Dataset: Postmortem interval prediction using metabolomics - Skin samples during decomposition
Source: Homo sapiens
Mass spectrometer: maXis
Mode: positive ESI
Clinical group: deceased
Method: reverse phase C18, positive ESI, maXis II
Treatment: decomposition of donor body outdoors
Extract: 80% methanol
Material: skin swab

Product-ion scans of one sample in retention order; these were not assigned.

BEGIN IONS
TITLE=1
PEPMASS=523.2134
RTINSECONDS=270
97.062 80
138.121 73
143.107 87
155.072 85
172.084 85
177.095 97
177.120 74
183.119 116
190.976 77
201.127 76
202.127 76
208.124 111
219.123 78
241.126 91
263.127 93
266.103 84
293.159 87
306.852 99
327.130 85
334.219 95
338.112 126
339.134 93
343.112 105
355.103 80
363.227 76
368.441 84
404.295 81
463.194 137
465.176 82
468.291 89
520.250 76
520.301 95
520.337 107
521.266 188
521.330 196
523.218 999
END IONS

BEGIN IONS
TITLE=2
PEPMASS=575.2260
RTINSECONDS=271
111.008 26
144.111 29
163.828 24
191.140 26
193.119 35
213.113 24
219.071 27
233.084 46
253.038 25
259.097 32
260.258 31
261.111 638
262.109 55
296.228 28
335.180 44
337.103 999
337.990 28
338.046 31
338.109 186
339.113 27
339.326 23
355.202 22
362.200 27
365.128 271
366.069 24
366.142 114
384.267 25
400.072 26
425.237 27
441.209 37
459.245 24
524.163 27
537.306 25
547.188 22
555.282 30
572.271 35
END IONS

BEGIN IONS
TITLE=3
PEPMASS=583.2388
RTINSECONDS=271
93.066 48
119.081 44
169.050 42
191.114 66
201.130 61
202.127 37
206.113 38
211.157 49
223.126 44
229.077 38
229.952 38
261.152 49
267.157 137
293.169 41
299.088 51
311.240 48
314.249 38
323.097 37
332.200 43
337.106 39
365.132 40
373.157 42
403.183 94
417.691 44
420.205 42
463.192 111
466.207 59
472.223 40
523.197 101
523.218 99
524.198 120
568.614 45
581.263 41
581.317 51
581.377 113
583.230 999
END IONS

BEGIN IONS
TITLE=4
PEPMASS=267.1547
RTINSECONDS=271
139.078 69
151.148 119
161.049 84
163.031 54
207.137 97
229.053 73
231.130 106
239.238 45
245.040 71
247.033 101
247.142 81
248.079 58
249.142 101
249.183 89
251.165 125
251.211 79
264.084 69
267.154 999
END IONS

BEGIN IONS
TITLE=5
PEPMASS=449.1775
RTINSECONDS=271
97.105 39
121.037 33
121.103 28
155.093 32
193.111 32
199.114 26
221.113 21
227.122 58
231.101 25
233.085 31
237.097 28
240.178 27
241.146 74
245.141 74
257.055 25
257.091 33
259.091 27
261.106 43
261.201 23
275.117 21
302.707 25
333.090 44
351.126 21
360.182 36
363.174 26
369.149 25
383.199 45
403.191 24
411.243 26
412.245 31
429.239 78
430.253 27
431.241 28
433.223 39
447.259 92
449.178 999
END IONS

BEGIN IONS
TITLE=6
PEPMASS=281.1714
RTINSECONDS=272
80.029 107
81.063 143
91.057 88
111.122 133
125.069 100
163.147 143
166.074 133
177.161 94
179.146 127
183.120 92
191.184 68
195.101 127
199.147 88
211.072 160
233.120 86
240.056 129
245.070 96
246.903 41
247.248 113
248.299 94
252.203 98
263.126 113
263.167 94
265.253 106
277.105 61
279.124 117
281.174 999
END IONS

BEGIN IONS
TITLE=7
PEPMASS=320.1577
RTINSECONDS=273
83.010 133
124.089 152
145.086 91
152.060 120
169.106 226
185.085 118
189.993 42
193.155 110
197.118 297
201.159 110
214.155 106
215.175 128
255.180 69
260.128 113
261.128 186
279.133 69
282.904 98
284.073 103
302.252 135
303.130 47
303.161 123
303.227 74
304.160 142
316.833 39
318.179 125
318.231 147
318.257 108
320.159 999
END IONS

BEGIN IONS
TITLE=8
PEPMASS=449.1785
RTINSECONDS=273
125.064 64
130.060 80
151.082 83
164.088 57
167.148 69
181.054 73
193.086 59
199.124 78
206.972 75
211.094 57
215.022 71
223.071 71
226.072 89
233.073 65
245.069 80
245.138 202
259.134 69
261.055 78
263.029 82
273.162 76
276.192 94
291.196 72
333.033 57
333.087 131
337.166 64
363.158 58
374.226 68
379.186 70
392.093 61
393.226 75
395.208 90
407.219 57
431.320 62
447.223 69
447.265 140
449.184 999
END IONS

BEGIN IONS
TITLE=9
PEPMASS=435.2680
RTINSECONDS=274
123.038 57
143.068 59
151.055 40
152.044 56
163.079 39
167.015 60
171.106 47
195.107 75
207.035 52
227.098 46
227.131 81
228.143 40
233.087 41
234.072 46
243.178 53
246.153 44
249.150 41
261.023 40
263.096 40
263.129 54
267.164 39
279.185 64
293.169 39
305.122 40
317.177 52
320.186 50
337.162 57
369.205 40
381.254 46
393.248 53
415.225 63
419.248 70
420.273 48
433.216 148
433.241 169
435.271 999
END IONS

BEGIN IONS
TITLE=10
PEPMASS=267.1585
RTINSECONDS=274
109.105 68
123.117 81
149.130 40
155.108 65
195.027 28
203.170 65
244.054 23
251.097 18
251.189 58
251.209 111
265.226 45
267.155 999
END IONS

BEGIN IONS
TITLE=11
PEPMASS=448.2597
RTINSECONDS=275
89.065 89
93.070 53
105.010 39
106.036 53
113.978 45
148.896 47
149.026 458
149.062 999
150.059 69
189.115 60
192.094 42
193.015 46
193.054 65
193.081 368
203.133 46
211.127 42
212.098 75
226.116 39
227.068 47
227.119 145
237.054 169
237.077 438
238.076 102
241.144 98
245.143 145
259.152 63
281.163 41
282.108 40
305.133 47
333.053 51
341.098 227
429.072 55
429.242 230
430.238 52
446.269 43
446.342 53
END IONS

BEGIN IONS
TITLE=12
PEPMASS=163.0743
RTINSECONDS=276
95.083 82
105.005 48
105.035 219
163.078 999
END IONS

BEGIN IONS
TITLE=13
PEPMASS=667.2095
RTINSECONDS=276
169.097 23
337.104 611
338.058 26
338.108 116
339.103 22
350.198 30
351.206 22
353.099 999
353.224 27
354.103 219
355.098 44
665.393 24
END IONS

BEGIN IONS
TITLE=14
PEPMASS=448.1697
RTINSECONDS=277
89.066 472
104.070 339
105.032 361
141.091 372
149.028 999
149.058 816
151.091 372
163.101 383
164.077 311
165.049 283
167.057 283
169.042 383
178.088 294
193.116 278
194.154 311
209.087 294
217.064 316
223.132 344
229.073 377
255.166 294
261.119 328
262.153 344
263.117 289
296.047 278
327.080 311
327.130 450
341.004 361
341.050 294
347.221 283
360.173 339
371.154 328
375.067 377
403.242 278
413.257 278
430.311 289
446.313 283
END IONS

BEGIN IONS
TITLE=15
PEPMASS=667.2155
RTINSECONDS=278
107.085 43
125.095 41
141.093 61
189.095 44
212.042 40
218.110 42
228.147 51
237.150 41
265.014 41
295.145 67
308.992 48
325.162 46
335.190 93
335.232 57
337.103 869
338.107 192
351.137 41
351.213 59
352.193 40
353.098 999
353.196 73
354.103 153
355.290 41
356.119 41
361.167 41
365.211 48
366.141 49
385.157 42
393.097 44
401.192 48
427.142 64
454.157 39
495.262 47
549.216 55
560.279 43
665.366 78
END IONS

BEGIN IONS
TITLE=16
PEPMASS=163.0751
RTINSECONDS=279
89.059 115
105.036 834
133.089 134
163.072 999
END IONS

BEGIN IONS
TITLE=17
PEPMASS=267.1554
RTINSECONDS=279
95.088 93
125.095 100
143.101 91
173.124 114
181.108 87
208.212 85
211.147 75
213.163 135
215.213 91
233.135 54
233.220 145
235.087 79
242.943 46
244.032 89
249.146 112
251.193 120
263.025 112
263.048 75
263.080 73
264.051 133
265.132 83
267.156 999
END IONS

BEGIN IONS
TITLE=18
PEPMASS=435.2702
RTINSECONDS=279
97.074 58
125.089 69
182.205 113
198.019 56
203.124 73
209.128 76
225.126 56
229.003 90
233.086 54
233.139 72
233.214 54
243.218 101
245.136 88
249.144 64
261.101 72
271.058 80
271.106 85
276.113 64
291.165 69
291.195 97
317.125 93
320.202 95
349.193 78
359.168 57
359.204 64
373.202 56
376.218 56
399.231 60
415.193 91
415.237 59
417.263 54
421.223 72
433.042 57
433.229 210
433.249 263
435.271 999
END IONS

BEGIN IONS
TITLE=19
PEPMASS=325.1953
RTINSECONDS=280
97.066 451
171.139 496
173.114 385
183.116 407
189.065 474
191.109 555
193.114 318
195.137 333
196.013 540
197.017 399
199.042 377
210.069 377
211.044 407
211.118 429
227.070 680
229.072 355
250.020 318
255.105 348
261.179 340
264.112 318
265.238 363
271.177 318
277.070 333
277.202 340
285.157 355
289.182 592
290.154 518
290.190 703
293.164 488
304.047 407
305.176 488
307.196 651
307.232 348
309.200 629
323.152 451
323.186 999
END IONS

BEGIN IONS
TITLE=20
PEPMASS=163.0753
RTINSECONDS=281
105.033 645
106.041 167
110.063 84
163.073 999
END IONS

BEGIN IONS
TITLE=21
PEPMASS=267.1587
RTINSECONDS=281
94.047 565
101.058 630
105.044 456
112.887 358
124.994 185
133.093 271
145.102 695
149.064 999
169.117 554
183.107 651
189.101 792
209.144 695
219.172 260
223.122 554
237.056 358
249.137 456
250.151 988
251.159 510
251.204 543
259.057 836
265.162 380
265.240 565
END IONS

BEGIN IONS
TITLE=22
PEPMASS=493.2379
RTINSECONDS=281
107.070 83
109.025 71
109.067 68
119.084 105
167.075 80
169.122 151
189.106 68
195.025 121
197.131 75
225.113 68
233.088 140
234.083 78
237.061 99
238.101 75
249.102 283
259.181 74
267.145 72
284.167 107
285.182 71
303.199 114
305.113 79
305.134 130
335.219 74
337.130 89
345.145 79
349.261 74
363.201 86
405.211 78
441.261 69
474.221 114
490.227 97
490.264 129
491.207 117
491.256 168
491.302 110
493.243 999
END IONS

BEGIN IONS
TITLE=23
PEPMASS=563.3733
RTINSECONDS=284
143.087 79
199.093 68
207.126 62
219.096 127
228.125 74
251.126 153
323.174 67
323.198 60
332.202 61
335.216 80
337.045 63
337.085 79
337.119 62
339.126 61
347.234 66
350.207 84
351.165 64
351.212 71
353.103 92
353.185 115
365.128 102
373.174 65
377.207 87
379.178 66
397.210 60
401.237 96
402.175 60
405.208 75
415.232 74
444.211 76
447.235 69
560.310 105
561.219 60
561.330 164
561.390 77
563.365 999
END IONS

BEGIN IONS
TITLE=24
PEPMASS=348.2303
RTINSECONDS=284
105.034 125
127.081 237
137.013 132
149.050 407
149.063 742
150.056 331
165.037 97
174.989 178
175.050 73
181.001 279
181.047 999
182.038 181
183.079 153
203.072 153
213.101 139
221.032 157
229.780 66
238.188 139
241.047 198
275.094 181
295.194 129
297.251 192
302.218 125
303.185 139
313.191 160
314.145 139
314.198 282
317.079 111
329.188 157
330.145 139
331.200 143
333.135 104
333.269 275
336.726 118
339.081 153
346.224 153
END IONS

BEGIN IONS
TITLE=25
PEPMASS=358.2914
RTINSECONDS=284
95.084 258
99.081 187
105.029 201
109.064 155
139.068 155
149.061 166
156.119 169
162.108 152
163.076 999
171.107 164
177.056 187
177.163 121
183.105 273
193.038 233
209.151 181
221.098 198
228.199 106
233.074 121
247.097 115
251.150 187
259.166 224
281.223 132
283.190 166
323.144 144
324.029 115
324.220 146
325.245 103
333.076 109
338.236 115
339.183 146
339.219 316
342.180 144
343.147 144
356.215 296
356.255 152
356.332 215
END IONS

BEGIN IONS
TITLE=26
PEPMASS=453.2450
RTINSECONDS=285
105.034 49
119.070 47
123.111 52
127.063 53
163.111 74
171.133 45
177.083 45
181.106 47
187.138 60
209.107 45
227.127 108
244.123 44
254.144 49
258.132 48
262.119 78
263.138 54
266.138 45
271.130 44
275.108 45
287.089 53
293.179 53
303.160 59
307.091 50
319.159 65
353.099 46
373.113 46
383.177 61
394.189 58
407.139 63
419.257 46
437.231 58
451.191 74
451.217 69
451.256 113
451.306 53
453.246 999
END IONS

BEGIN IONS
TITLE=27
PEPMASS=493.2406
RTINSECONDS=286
117.048 29
124.028 30
145.075 41
151.107 33
167.070 26
171.082 35
185.137 38
220.052 25
233.065 24
236.098 25
241.198 26
255.214 31
258.184 27
261.045 25
269.065 31
269.132 25
281.185 26
309.137 27
315.067 27
321.127 27
323.141 25
324.166 27
335.201 33
337.107 29
338.125 25
374.205 25
381.179 40
431.228 39
441.272 35
456.263 28
457.279 33
475.318 55
477.259 37
478.290 26
491.272 72
493.238 999
END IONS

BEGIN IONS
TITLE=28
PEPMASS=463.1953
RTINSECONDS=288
105.013 30
123.044 22
166.054 23
175.119 25
183.101 24
184.071 23
217.136 25
225.109 29
233.071 26
240.143 23
243.085 44
245.057 25
245.132 31
247.141 22
247.211 22
256.042 27
261.116 29
273.173 50
275.102 23
295.219 25
304.232 22
323.214 25
347.108 49
351.099 23
357.670 22
375.259 24
383.136 26
425.246 34
443.269 47
445.283 42
460.240 25
461.210 31
461.259 70
461.298 27
461.333 26
463.190 999
END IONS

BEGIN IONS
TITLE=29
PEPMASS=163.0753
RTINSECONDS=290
105.037 146
163.076 999
END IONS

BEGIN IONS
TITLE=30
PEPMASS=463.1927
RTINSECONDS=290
168.803 48
183.080 46
189.117 60
191.097 46
194.128 59
211.148 46
217.080 43
217.145 49
228.086 57
230.185 57
232.165 51
233.066 61
243.082 70
247.152 48
249.071 45
251.122 56
255.060 53
255.158 49
269.129 95
271.116 44
275.099 66
276.193 102
279.214 58
293.165 45
294.080 63
294.155 54
333.227 55
341.160 73
358.245 44
417.251 47
429.279 51
443.265 114
461.142 48
461.206 81
461.263 139
463.186 999
END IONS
